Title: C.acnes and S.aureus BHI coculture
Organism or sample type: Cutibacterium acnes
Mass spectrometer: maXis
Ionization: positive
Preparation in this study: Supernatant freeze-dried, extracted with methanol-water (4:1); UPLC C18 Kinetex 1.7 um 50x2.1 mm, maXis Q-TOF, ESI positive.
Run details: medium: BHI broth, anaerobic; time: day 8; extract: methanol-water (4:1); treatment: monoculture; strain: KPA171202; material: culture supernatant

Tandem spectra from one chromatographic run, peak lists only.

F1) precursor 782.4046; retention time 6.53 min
mass: [116.0661,215.1363,229.1486,271.1234,591.2127,654.3482,737.3864,738.3876,765.3910,782.4031]
h: [710,1088,874,727,682,1455,773,727,784,9999]

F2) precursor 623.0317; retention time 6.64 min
mass: [331.9532,393.9707,413.9765,415.9725,455.9873,475.9925,477.9886,540.0053,558.0168,623.0313]
h: [1345,2396,1571,1418,1976,2485,4223,9999,3544,9369]

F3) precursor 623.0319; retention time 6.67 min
mass: [331.9540,393.9696,413.9767,415.9725,455.9869,475.9943,477.9885,540.0059,558.0171,623.0312]
h: [1313,2311,1534,1507,2139,2080,4181,9999,3625,9947]

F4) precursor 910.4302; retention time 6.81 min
mass: [183.1516,235.1069,244.1389,307.1624,383.2258,408.2239,797.3291,798.3675,892.3646,910.4331]
h: [438,433,574,501,525,418,701,613,462,9999]

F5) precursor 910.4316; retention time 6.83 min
mass: [229.1549,344.1921,384.2351,405.2001,499.1871,593.3328,649.3290,797.3473,798.3269,910.4300]
h: [669,323,315,335,332,294,589,993,508,9999]

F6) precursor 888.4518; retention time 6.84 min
mass: [229.1544,244.1334,245.1123,286.1752,337.2291,359.1599,360.1675,383.2287,384.2274,506.2295]
h: [6005,665,1148,1720,1012,3027,712,9999,1715,707]

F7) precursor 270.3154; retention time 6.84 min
mass: [107.0916,116.9855,139.0794,148.0861,158.1888,170.0447,172.0047,225.0703,226.1514,270.3160]
h: [539,369,434,529,2365,374,434,519,479,9999]

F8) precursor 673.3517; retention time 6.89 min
mass: [402.2342,403.2304,462.2292,545.2968,546.3005,547.2868,628.3325,629.3429,656.3311,673.3563]
h: [600,391,740,2124,971,348,2457,727,776,9999]

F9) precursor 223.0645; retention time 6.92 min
mass: [130.0665,155.9778,162.0312,164.1089,191.0030,196.9760,207.0314,208.0344,209.0109,210.0218]
h: [2060,1922,2802,1922,9999,3159,3735,2912,5493,2417]

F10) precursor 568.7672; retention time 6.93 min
mass: [186.1221,201.1246,214.1152,284.1262,299.1049,312.1535,330.1673,369.2129,397.2073,496.2782]
h: [9999,2453,2553,7529,1947,6284,1860,2336,5995,2033]

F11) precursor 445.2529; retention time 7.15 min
mass: [105.0686,159.1038,161.1318,171.1174,188.1434,189.1471,190.1468,201.1211,206.1542,251.1018]
h: [3918,843,1125,739,9999,1216,660,883,1354,726]

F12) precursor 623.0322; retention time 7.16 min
mass: [393.9693,413.9763,415.9737,455.9882,475.9950,477.9915,540.0054,541.0079,558.0150,623.0309]
h: [1913,1276,1133,1507,2314,3793,9999,1194,3163,9990]

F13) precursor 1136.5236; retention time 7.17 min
mass: [284.1217,397.2074,496.2719,709.3844,825.4327,826.4352,923.4158,924.4166,1038.5441,1136.5237]
h: [2673,4150,2966,2888,5576,2224,7494,5439,1994,9999]

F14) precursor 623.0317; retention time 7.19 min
mass: [331.9539,393.9699,413.9771,415.9722,455.9879,475.9940,477.9890,540.0051,558.0156,623.0318]
h: [1175,2079,1481,1612,1969,2430,3900,9661,2945,9999]

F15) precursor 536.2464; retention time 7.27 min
mass: [131.0840,132.0919,144.0809,214.1575,215.1647,356.1796,416.2046,476.2254,477.2297,536.2492]
h: [1849,1446,1789,8847,1463,3452,4785,8881,2678,9999]

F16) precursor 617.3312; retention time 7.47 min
mass: [158.1063,183.1543,240.1728,241.1741,393.9778,455.9813,475.9910,477.9907,540.0032,558.0190]
h: [2558,2129,9999,2356,2678,1471,2296,4736,7714,1854]

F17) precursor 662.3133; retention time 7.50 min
mass: [136.0762,203.0997,229.1535,240.1451,341.1608,482.2492,542.2683,602.2950,603.2998,662.3167]
h: [2084,2536,828,931,923,978,2976,7328,1479,9999]

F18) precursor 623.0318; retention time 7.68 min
mass: [393.9705,413.9764,415.9725,455.9871,475.9933,477.9897,540.0065,541.0085,558.0163,623.0327]
h: [2548,1570,1362,2012,2597,3855,9999,1233,3315,9948]

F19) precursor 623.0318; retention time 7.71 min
mass: [331.9546,393.9719,413.9769,415.9723,455.9901,475.9954,477.9898,540.0068,558.0162,623.0319]
h: [1288,2207,1876,1503,2067,2291,3737,9999,3370,9856]

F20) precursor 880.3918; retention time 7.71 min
mass: [318.2218,378.2429,379.2437,460.2469,640.3120,760.3482,761.3477,820.3704,821.3711,880.3900]
h: [1488,1305,446,422,495,1479,853,3432,1470,9999]

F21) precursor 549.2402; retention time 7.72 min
mass: [130.0502,183.1498,213.0880,229.1544,241.0814,244.0896,340.1920,355.1223,369.1426,501.1929]
h: [1379,1548,2973,9999,2673,1494,1050,1540,1594,1763]

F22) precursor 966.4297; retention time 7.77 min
mass: [155.0705,299.0598,344.2363,404.2650,464.2780,726.3558,846.3898,906.4090,907.4120,966.4319]
h: [874,431,668,474,1266,405,1055,2856,2184,9999]

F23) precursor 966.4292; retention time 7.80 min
mass: [167.0824,229.1553,345.2400,404.2562,726.3357,786.3549,846.3917,906.4025,907.4065,966.4283]
h: [654,827,689,1332,766,750,1056,1925,1256,9999]

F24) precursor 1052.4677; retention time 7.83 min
mass: [155.0735,179.0374,209.1887,291.0675,302.2039,490.2915,501.1522,932.4117,993.4493,1052.4709]
h: [571,593,864,718,557,579,791,1311,1889,9999]

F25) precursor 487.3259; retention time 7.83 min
mass: [98.0917,125.0660,164.0450,203.0759,237.0977,257.1105,444.3504,445.2717,445.3539,487.3221]
h: [474,567,474,617,529,567,1632,909,511,9999]

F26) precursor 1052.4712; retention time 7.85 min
mass: [205.1024,209.1890,334.2366,370.2552,430.2796,549.4926,992.4362,993.4332,1049.5376,1052.4634]
h: [639,869,771,662,875,507,1509,921,829,9999]

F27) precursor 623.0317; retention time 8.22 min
mass: [393.9706,413.9765,415.9734,455.9858,475.9941,477.9882,540.0060,541.0080,558.0164,623.0317]
h: [2288,1364,1441,2170,2227,3331,9999,1151,3374,8666]

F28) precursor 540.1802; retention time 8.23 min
mass: [169.1314,265.1209,282.0878,283.1263,365.1438,393.1339,411.1379,412.1721,413.1443,540.1810]
h: [831,942,873,1579,1982,1081,9999,3520,818,9125]

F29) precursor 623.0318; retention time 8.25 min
mass: [393.9700,413.9762,415.9712,455.9875,475.9938,477.9889,540.0062,541.0090,558.0169,623.0322]
h: [2172,1410,1616,1901,2508,3746,9999,1247,3408,9664]

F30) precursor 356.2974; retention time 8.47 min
mass: [119.0526,136.1123,149.0627,154.1220,165.0903,182.1171,183.1219,200.1286,201.1304,312.2521]
h: [1655,2497,1533,1394,2397,9647,1892,9999,2207,2257]

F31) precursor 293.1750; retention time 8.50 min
mass: [131.0858,153.0551,161.0948,163.1109,181.0494,195.1028,209.1178,237.1096,249.1634,293.1744]
h: [2431,1599,2226,2386,2246,2009,2553,4899,2610,9999]

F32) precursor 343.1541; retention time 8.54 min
mass: [105.0339,106.0346,163.0740,164.0797]
h: [9999,1252,7182,333]

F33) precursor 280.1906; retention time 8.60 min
mass: [150.0895,152.1071,195.0871,224.1274,225.1301,280.1900]
h: [442,543,1127,9999,1500,4938]

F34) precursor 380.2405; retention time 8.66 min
mass: [189.0743,234.1160,236.1255,263.1422,268.1153,269.1155,291.1697,335.1963,336.2292,380.2407]
h: [930,1795,882,1189,3874,752,1472,939,2531,9999]

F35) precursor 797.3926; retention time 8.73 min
mass: [131.0833,215.1031,243.1380,244.1466,261.1446,303.1590,304.1599,363.1824,459.1791,797.3923]
h: [2134,1672,8402,1539,1711,2788,1761,3806,2023,9999]

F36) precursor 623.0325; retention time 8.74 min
mass: [331.9543,393.9695,413.9772,415.9728,455.9876,475.9954,477.9895,540.0056,558.0159,623.0329]
h: [1279,2555,1732,1200,2090,2388,3631,9999,3347,8894]

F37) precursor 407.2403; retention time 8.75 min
mass: [155.0179,167.1108,171.0120,235.0932,295.1168,296.1207,347.2200,348.2207,362.1622,407.2411]
h: [1240,878,2219,1645,2405,709,4065,893,744,9999]

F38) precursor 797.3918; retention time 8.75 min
mass: [197.1342,203.0993,243.1377,303.1601,304.1610,363.1815,381.1907,459.1894,574.2147,797.3900]
h: [3156,2651,5190,6069,2325,2180,2135,2729,3999,9999]

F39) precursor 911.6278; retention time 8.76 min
mass: [170.0731,184.0478,265.8668,269.1522,285.2404,344.1359,355.0634,371.1551,457.2124,911.6281]
h: [181,184,192,184,197,253,179,232,195,9999]

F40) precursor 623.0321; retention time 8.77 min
mass: [393.9702,413.9766,415.9714,455.9880,475.9940,477.9891,540.0063,541.0090,558.0168,623.0328]
h: [2627,1322,1517,2426,2483,3910,9999,1276,3390,9769]

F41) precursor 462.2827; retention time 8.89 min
mass: [181.1209,182.1293,208.1330,226.1443,290.1356,350.1577,351.1601,402.2570,403.2816,462.2840]
h: [4643,783,4799,3098,2434,2888,986,2353,711,9999]

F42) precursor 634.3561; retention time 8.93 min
mass: [214.1568,216.1749,233.1485,260.1630,278.1743,462.2084,514.3205,574.3333,575.3363,634.3583]
h: [1551,1356,1319,4965,1700,1769,2059,4758,2018,9999]

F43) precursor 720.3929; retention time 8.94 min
mass: [240.1743,268.1739,286.1814,304.1896,346.2002,364.2066,600.3494,660.3724,661.3711,720.3915]
h: [1979,1209,2204,1140,737,598,857,3933,1044,9999]

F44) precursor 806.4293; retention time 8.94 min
mass: [266.1856,312.1968,330.2032,372.2181,390.2254,432.2362,574.2613,746.4099,747.4168,806.4306]
h: [934,2585,1327,1411,904,824,798,3042,1014,9999]

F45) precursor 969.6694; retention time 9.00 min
mass: [115.0790,117.0890,175.1389,177.1438,233.1732,457.2578,458.2643,484.2737,658.2911,969.6715]
h: [445,325,314,231,368,340,243,248,254,9999]

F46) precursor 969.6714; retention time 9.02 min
mass: [117.0935,160.1399,212.1015,220.9649,283.0492,302.1836,313.0293,367.0852,587.5563,969.6680]
h: [272,326,280,382,299,284,299,299,329,9999]

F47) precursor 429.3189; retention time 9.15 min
mass: [95.0828,137.0115,137.0700,155.0182,171.0130,182.1295,249.1582,261.1240,387.1973,429.3171]
h: [182,182,740,421,1143,189,244,200,202,9999]

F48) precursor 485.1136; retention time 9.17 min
mass: [111.0396,168.0823,220.1270,225.0413,227.0249,227.0453,241.0916,300.0600,301.0570,485.1172]
h: [2788,3540,2654,9999,3432,3137,2680,2922,4155,7719]

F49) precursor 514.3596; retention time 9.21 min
mass: [133.0863,157.1227,256.2599,283.2692,327.1986,331.2126,389.2516,447.2932,448.3075,512.4999]
h: [3525,3491,4716,2546,3078,4904,9999,7914,3159,5707]

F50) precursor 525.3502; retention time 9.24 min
mass: [117.0899,175.1330,233.1722,313.1979,389.2475,390.2579,447.2971,505.3319,506.3481,525.3482]
h: [2446,1350,2160,3488,4096,2593,2021,2361,1914,9999]

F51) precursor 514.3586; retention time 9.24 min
mass: [256.2648,283.2625,284.2623,313.1998,331.2077,371.2472,389.2533,447.2947,505.3287,512.5025]
h: [9999,8031,2475,2717,2068,2318,2612,3415,1930,8212]

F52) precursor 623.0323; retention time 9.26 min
mass: [331.9540,393.9698,413.9766,415.9732,455.9880,475.9941,477.9896,540.0063,558.0170,623.0322]
h: [1130,2252,1833,1481,1915,2138,3751,9999,3379,8766]

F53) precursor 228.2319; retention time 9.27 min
mass: [102.0919,132.0814,146.0671,148.0882,167.0651,172.0881,183.0906,184.0910,187.0968,228.2342]
h: [528,528,453,2361,541,710,629,697,669,9999]

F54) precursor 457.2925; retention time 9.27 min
mass: [107.0487,160.0768,165.0873,181.1197,197.0412,233.1536,236.0948,246.0914,309.1120,457.2927]
h: [177,134,1005,413,156,221,128,144,148,9999]

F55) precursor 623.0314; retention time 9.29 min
mass: [393.9705,413.9770,415.9734,455.9883,475.9942,477.9900,540.0073,541.0091,558.0181,623.0323]
h: [2354,1533,1497,2393,2128,3818,9999,1405,3480,9835]

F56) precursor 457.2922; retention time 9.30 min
mass: [165.0888,185.0958,190.0782,197.0506,198.1390,213.0681,225.1210,229.0586,325.2351,457.2929]
h: [1332,206,188,310,211,430,229,188,191,9999]

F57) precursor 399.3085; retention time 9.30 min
mass: [109.1057,163.0789,177.0648,206.1225,251.1675,285.1099,334.1073,336.2286,397.2339,399.3074]
h: [106,144,114,139,112,277,116,399,1068,9999]

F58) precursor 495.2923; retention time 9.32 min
mass: [139.0733,167.0751,185.0803,236.9523,241.1419,252.9502,323.1529,379.2028,435.2766,495.2927]
h: [1182,2634,8017,2300,1202,1515,2119,1195,3391,9999]

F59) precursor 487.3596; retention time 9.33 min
mass: [165.0878,167.0704,183.0628,185.0780,211.0266,212.1273,314.2023,444.3503,445.3441,487.3612]
h: [460,928,364,500,473,314,450,1155,302,9999]

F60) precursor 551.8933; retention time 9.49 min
mass: [117.0895,175.1317,233.1721,313.1976,331.2075,387.2391,389.2490,390.2549,447.2926,505.3356]
h: [3365,3029,3798,3904,3197,2329,9999,2233,6473,4087]
